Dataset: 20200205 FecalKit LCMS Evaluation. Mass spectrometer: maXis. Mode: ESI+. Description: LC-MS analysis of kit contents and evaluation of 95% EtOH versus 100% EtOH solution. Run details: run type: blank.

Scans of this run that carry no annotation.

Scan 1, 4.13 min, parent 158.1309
89.909 127
102.064 315
115.934 270
117.925 102
126.981 143
128.927 121
135.003 115
145.042 95
151.939 76
158.132 999

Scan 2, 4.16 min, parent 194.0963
84.927 116
99.962 184
113.031 126
121.040 107
130.975 210
134.982 87
135.018 239
135.061 100
137.027 55
137.962 188
152.941 207
160.902 55
164.963 194
172.971 65
175.087 126
177.001 97
194.099 999

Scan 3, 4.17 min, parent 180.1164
84.928 350
128.010 183
129.005 87
137.072 96
140.005 151
146.061 273
152.983 116
158.948 141
180.116 999

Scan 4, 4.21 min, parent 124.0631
77.070 64
81.905 66
82.912 88
90.924 40
96.905 68
99.917 64
105.974 66
109.916 50
113.937 208
114.995 44
124.061 999

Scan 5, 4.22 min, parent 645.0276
115.011 327
125.036 411
153.043 596
180.912 294
202.952 311
215.068 395
236.872 302
335.183 302
394.997 336
413.242 361
444.845 428
451.983 353
516.018 336
517.759 302
541.978 319
547.071 327
642.516 478
645.022 999

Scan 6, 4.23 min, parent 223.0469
112.962 64
121.075 79
142.956 71
158.950 125
160.965 58
174.943 60
175.959 58
190.983 330
191.982 83
196.957 65
199.979 171
207.015 868
208.014 247
208.992 293
209.984 69
212.104 72
220.027 58
223.047 999

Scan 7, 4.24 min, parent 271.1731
84.927 124
130.859 85
140.059 146
141.035 101
169.102 127
173.924 143
179.036 146
186.902 107
186.933 120
188.902 176
198.987 117
206.905 94
219.054 85
230.873 98
234.844 104
248.106 137
260.929 117
271.176 999

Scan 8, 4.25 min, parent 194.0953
84.929 66
89.030 143
109.043 72
116.904 66
132.964 88
135.020 105
149.010 64
152.914 62
161.063 94
169.896 88
171.043 68
171.962 64
172.053 98
175.015 78
177.003 74
181.014 98
189.911 70
194.099 999

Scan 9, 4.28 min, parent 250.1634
125.064 69
127.048 57
130.979 76
140.900 71
166.955 58
172.934 78
175.128 62
176.910 57
186.896 97
191.130 55
193.031 60
202.914 57
203.951 76
204.934 69
208.136 87
213.051 58
248.076 69
250.161 999

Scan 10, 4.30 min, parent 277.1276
94.988 87
152.957 80
165.021 71
194.836 71
197.911 69
213.908 80
216.073 110
216.930 95
217.103 99
217.924 93
223.030 82
236.002 80
249.904 87
250.928 74
253.972 104
270.999 95
275.257 91
277.127 999

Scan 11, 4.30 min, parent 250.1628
82.911 58
108.017 58
125.882 58
143.971 51
152.922 82
157.990 76
193.108 70
195.907 91
200.912 74
209.950 86
212.867 60
220.926 70
221.115 56
228.907 74
232.941 47
247.071 68
247.903 51
250.165 999

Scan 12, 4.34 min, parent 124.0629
84.928 89
90.919 34
107.055 31
113.919 22
113.939 56
124.061 999

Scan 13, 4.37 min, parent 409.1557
84.997 128
99.049 134
107.063 164
119.063 154
156.979 151
183.014 144
205.000 180
257.910 157
292.883 164
296.871 147
316.839 131
328.170 157
340.891 144
366.431 177
381.417 131
388.011 151
407.199 160
409.159 999

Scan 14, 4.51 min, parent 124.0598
83.029 30
84.931 66
100.912 34
105.977 33
108.986 35
113.938 80
114.921 32
116.951 28
124.062 999

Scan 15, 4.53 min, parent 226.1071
90.946 185
91.024 654
115.009 132
116.903 154
123.054 185
133.077 132
143.968 119
156.868 179
160.921 135
176.102 129
184.972 226
187.007 135
189.019 135
194.910 126
215.911 160
219.969 141
220.954 141
226.107 999

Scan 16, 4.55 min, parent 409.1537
100.961 94
117.971 117
176.992 97
248.091 99
294.893 89
311.925 107
322.962 89
330.123 117
356.897 102
358.381 97
362.774 99
362.825 89
366.004 132
366.113 86
366.226 132
385.006 132
407.174 89
409.157 999

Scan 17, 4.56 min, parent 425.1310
115.053 206
117.967 104
153.109 96
156.880 104
194.073 93
213.019 112
220.063 137
251.063 99
267.105 225
294.941 96
300.949 156
343.947 93
347.042 110
364.145 110
382.040 107
388.777 123
407.099 115
425.134 999

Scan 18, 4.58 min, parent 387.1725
84.998 17
93.040 23
105.042 999
106.046 103
111.020 15
119.023 39
121.039 174
122.041 18
129.030 27
147.043 49
281.092 13
387.171 35

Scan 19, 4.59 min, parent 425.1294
147.042 47
148.991 61
159.947 47
166.972 47
216.043 44
244.900 41
306.102 41
321.363 47
330.791 48
353.328 53
356.228 42
365.934 69
377.225 37
378.994 101
382.254 39
392.838 47
401.959 41
425.134 999

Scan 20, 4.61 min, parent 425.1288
130.978 94
169.065 85
174.855 85
200.994 89
212.926 85
256.844 85
331.208 171
346.888 103
351.145 89
359.058 96
360.164 91
368.276 105
372.962 140
379.904 91
386.901 110
391.461 89
420.489 98
425.133 999

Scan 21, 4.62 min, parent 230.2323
103.973 62
128.961 50
138.983 45
161.073 48
167.038 54
169.977 67
173.962 73
184.051 56
188.067 47
189.001 56
190.914 51
190.936 48
191.923 56
199.090 53
211.075 44
212.219 59
224.984 42
230.233 999

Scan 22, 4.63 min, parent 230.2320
80.917 100
84.929 94
119.004 61
120.970 65
145.008 81
148.064 69
151.054 67
170.096 81
177.002 81
195.043 77
195.979 77
204.986 75
206.911 79
210.265 98
212.216 57
213.102 67
226.926 81
230.232 999

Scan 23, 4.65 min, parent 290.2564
82.912 19
83.052 27
88.045 34
118.062 89
123.054 20
123.094 29
145.026 28
164.903 23
200.040 22
206.867 20
225.973 24
242.235 121
242.860 27
243.236 124
252.006 22
255.913 27
284.942 20
290.258 999

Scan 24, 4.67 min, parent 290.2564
83.054 14
88.046 38
118.059 44
122.056 22
151.016 14
220.915 29
227.124 17
234.971 19
237.948 13
242.232 203
243.237 35
244.930 15
246.233 38
257.997 14
259.930 13
278.094 14
283.865 17
290.256 999

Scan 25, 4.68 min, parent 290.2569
79.025 12
88.044 28
90.948 19
118.059 27
122.058 19
131.923 21
159.102 17
207.015 10
213.911 11
224.101 12
227.940 11
229.226 12
242.232 277
243.235 24
254.087 12
272.242 17
288.246 13
290.257 999

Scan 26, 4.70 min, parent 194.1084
79.976 444
118.883 481
121.035 382
129.017 740
130.980 530
131.976 407
134.951 357
135.019 530
148.991 937
151.124 407
152.937 999
153.926 530
162.996 592
167.082 530
172.952 506
181.981 592
182.032 703
185.077 542

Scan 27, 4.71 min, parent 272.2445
76.895 184
76.974 139
100.046 323
112.965 249
130.975 313
131.979 159
142.975 134
188.898 293
200.124 194
231.017 144
231.914 159
236.958 194
254.234 795
254.756 159
256.240 214
261.097 164
266.910 189
272.242 999

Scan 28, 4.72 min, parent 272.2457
88.044 128
142.976 122
158.944 115
165.068 108
174.950 115
176.988 105
183.067 115
188.901 138
221.135 145
229.074 128
236.945 112
242.036 138
243.268 184
249.935 145
254.232 999
256.251 204
268.935 227
272.246 184

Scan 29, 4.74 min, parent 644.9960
99.956 999
150.981 395
152.868 494
166.839 615
168.996 428
208.909 373
276.866 373
292.918 373
352.767 373
422.968 494
429.839 384
434.051 395
447.011 384
472.885 373
522.762 428
561.923 494
565.040 494
588.508 373

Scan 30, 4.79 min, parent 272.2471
88.044 73
134.860 67
151.085 67
157.056 73
160.991 85
170.933 62
171.090 72
174.125 67
183.955 75
185.085 63
186.883 67
191.155 68
194.068 68
195.048 62
208.006 75
254.071 77
254.237 329
272.245 999

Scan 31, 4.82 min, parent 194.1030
82.989 161
84.928 169
101.922 143
107.931 126
112.949 117
129.003 191
130.977 152
133.073 161
135.020 999
138.010 195
149.978 187
151.913 113
152.924 169
156.034 139
166.999 152
169.962 113
170.952 209
185.031 143

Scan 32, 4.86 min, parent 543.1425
125.004 103
192.874 98
206.876 98
249.059 101
261.168 96
276.034 273
339.027 101
356.044 96
359.864 111
360.852 128
388.964 98
458.321 98
464.507 98
469.012 96
481.180 175
494.077 96
530.575 123
543.146 999

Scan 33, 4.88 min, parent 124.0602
79.008 55
84.928 141
99.920 65
109.916 54
115.921 54
124.061 999

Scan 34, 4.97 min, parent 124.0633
81.908 95
83.030 38
84.928 67
109.915 31
113.939 102
124.061 999

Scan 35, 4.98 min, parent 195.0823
84.931 370
95.020 207
98.945 127
99.960 171
120.999 123
122.008 191
130.980 255
135.020 589
149.036 131
152.966 143
153.059 187
154.948 135
167.048 999
168.057 135
172.035 183
172.062 163
172.964 195
195.085 804

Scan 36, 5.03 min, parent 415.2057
83.019 17
91.023 23
105.041 13
107.058 28
111.017 11
117.043 11
119.060 999
120.063 110
129.029 45
133.041 23
135.056 204
136.059 10
281.125 27
415.204 85

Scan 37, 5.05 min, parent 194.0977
95.026 114
97.074 84
99.959 78
107.022 92
109.935 50
130.975 68
133.944 42
135.021 462
136.032 68
136.907 54
152.925 62
153.118 68
153.957 44
156.821 62
167.055 92
170.876 50
191.161 44
194.098 999

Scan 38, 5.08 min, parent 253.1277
97.940 104
115.009 177
123.016 152
123.057 89
124.021 73
139.018 78
140.018 99
141.064 81
171.116 94
191.001 83
194.839 71
206.941 91
210.932 94
220.966 86
240.933 83
246.110 94
251.115 121
253.131 999

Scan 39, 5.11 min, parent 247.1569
107.058 94
121.036 82
124.062 999
125.069 94
148.073 129
160.985 82
165.092 91
173.905 113
175.100 91
178.037 136
181.056 103
184.012 106
184.931 80
186.816 115
189.092 169
212.923 98
235.944 98
247.159 176

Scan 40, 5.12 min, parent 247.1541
107.033 76
124.061 999
125.060 90
135.051 85
158.978 69
166.961 145
169.034 68
169.082 68
179.973 68
193.037 68
200.936 66
215.061 68
225.133 74
225.993 76
234.028 73
236.073 88
238.860 128
238.887 88

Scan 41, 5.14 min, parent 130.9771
84.930 315
86.065 771
87.988 619
88.923 185
90.874 554
101.005 478
103.990 271
112.965 391
121.989 999

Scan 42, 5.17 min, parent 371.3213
83.057 93
84.928 92
147.048 80
231.073 80
247.030 84
268.249 999
269.256 261
271.916 92
273.992 82
302.816 80
305.927 80
320.979 86
338.999 181
339.071 124
339.987 124
348.900 111
357.994 160
369.151 84

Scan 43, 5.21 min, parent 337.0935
116.116 126
130.973 79
141.100 106
177.106 83
191.021 88
194.983 88
212.858 77
248.843 108
268.010 79
268.927 108
271.892 110
274.855 113
275.148 81
284.939 106
305.914 104
311.993 104
335.221 81
337.097 999

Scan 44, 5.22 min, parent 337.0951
96.967 93
117.043 102
148.993 88
210.890 90
215.053 109
215.166 228
218.910 112
226.142 85
240.850 93
249.279 95
256.877 90
258.861 95
266.001 95
281.084 102
313.913 123
314.999 135
334.029 95
337.096 999

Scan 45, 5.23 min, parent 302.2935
131.009 63
131.982 54
165.017 64
168.955 46
176.135 49
178.881 59
186.907 49
197.995 52
203.941 54
216.108 49
232.971 56
235.111 53
236.965 53
258.059 54
264.036 54
282.948 54
286.985 52
302.293 999

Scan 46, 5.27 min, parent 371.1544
181.034 179
181.063 162
197.056 175
229.116 162
232.037 175
250.914 191
271.064 207
274.892 166
278.995 162
288.974 187
298.093 171
328.813 183
340.282 179
348.993 999
357.999 309
359.049 175
360.026 191
371.152 625

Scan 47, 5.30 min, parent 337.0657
81.996 43
109.039 34
111.088 36
133.080 47
165.067 34
179.090 41
196.896 35
216.820 45
271.093 42
275.100 34
276.880 37
295.187 34
299.907 38
303.118 44
332.915 53
335.148 72
335.173 58
337.066 999

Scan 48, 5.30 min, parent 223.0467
84.927 93
120.929 99
123.017 102
138.979 102
141.934 120
163.051 96
169.973 135
176.958 132
182.001 141
185.121 156
186.007 117
188.948 102
190.987 219
206.969 96
207.016 834
208.021 264
209.995 108
223.047 999

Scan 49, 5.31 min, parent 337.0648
95.058 79
121.936 77
163.124 86
198.937 84
233.972 94
249.246 82
252.860 84
258.073 90
258.866 138
265.002 86
278.873 84
278.938 100
312.125 82
319.080 92
322.167 86
335.170 75
335.205 132
337.065 999

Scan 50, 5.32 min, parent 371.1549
98.956 107
151.056 126
172.060 113
226.899 116
229.904 129
254.052 132
265.121 151
272.924 110
296.955 148
317.823 122
319.984 166
329.993 110
338.988 198
346.016 110
348.990 192
351.026 138
351.112 107
371.157 999

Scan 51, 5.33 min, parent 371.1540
130.972 211
151.091 194
157.060 189
195.119 189
208.873 211
214.121 184
251.910 238
270.929 200
272.921 184
285.121 211
302.105 205
310.025 216
349.997 238
350.993 259
358.132 265
362.701 292
363.258 227
371.152 999

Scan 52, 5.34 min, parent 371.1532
140.991 78
180.053 88
221.167 72
234.957 104
268.953 74
271.737 74
276.825 96
298.982 76
318.919 86
320.047 78
330.892 78
340.022 76
347.210 76
347.991 84
355.306 100
357.993 92
369.167 108
371.152 999

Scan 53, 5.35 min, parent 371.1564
86.068 84
109.074 89
156.995 93
220.963 115
247.945 130
252.917 87
255.960 84
297.960 97
306.984 151
310.904 132
328.158 89
328.989 91
329.967 93
337.025 108
346.202 104
348.995 236
353.959 104
371.152 999

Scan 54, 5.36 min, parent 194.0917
84.928 191
107.930 206
115.002 162
132.983 220
133.885 228
133.946 250
135.019 999
135.934 441
138.984 242
148.012 220
150.958 286
170.939 191
172.062 125
183.012 169

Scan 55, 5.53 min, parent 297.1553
95.051 121
115.026 138
137.003 115
139.123 121
155.115 124
167.976 92
184.864 95
186.909 95
195.087 132
204.001 89
214.904 196
218.969 147
250.150 132
266.022 124
275.993 118
280.172 101
295.223 115
297.157 999

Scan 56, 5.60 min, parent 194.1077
99.956 485
105.934 621
108.062 621
111.017 772
111.975 712
118.896 666
130.977 454
131.976 681
135.020 802
136.025 999
144.979 606
150.873 485
151.914 560
152.921 530
156.925 545
168.963 757
174.915 575
176.991 530

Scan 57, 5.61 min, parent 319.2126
112.061 146
130.976 228
139.957 101
158.904 114
173.111 95
182.932 95
186.870 143
191.011 105
212.964 127
222.865 146
252.874 105
253.876 108
260.882 111
260.942 117
263.184 98
283.199 130
310.012 111
319.214 999

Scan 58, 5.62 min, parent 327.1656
76.972 109
123.091 103
152.037 100
153.091 112
156.998 118
200.881 100
212.087 118
214.900 123
227.998 100
259.108 112
261.968 118
280.099 115
281.930 109
282.968 106
291.069 103
298.160 164
325.152 235
327.166 999

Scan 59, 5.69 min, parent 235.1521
89.982 53
90.946 64
112.053 91
117.044 66
117.973 63
123.028 99
136.873 55
137.073 55
151.920 61
179.085 140
190.924 63
191.005 63
199.062 63
208.042 74
212.929 78
229.916 82
232.855 57
235.155 999

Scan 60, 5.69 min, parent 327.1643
91.025 82
119.057 90
123.014 73
127.036 86
151.958 93
163.130 93
163.858 139
163.895 104
180.918 97
201.898 104
250.911 88
252.897 97
271.133 106
280.925 152
291.944 88
309.248 86
325.091 146
327.167 999
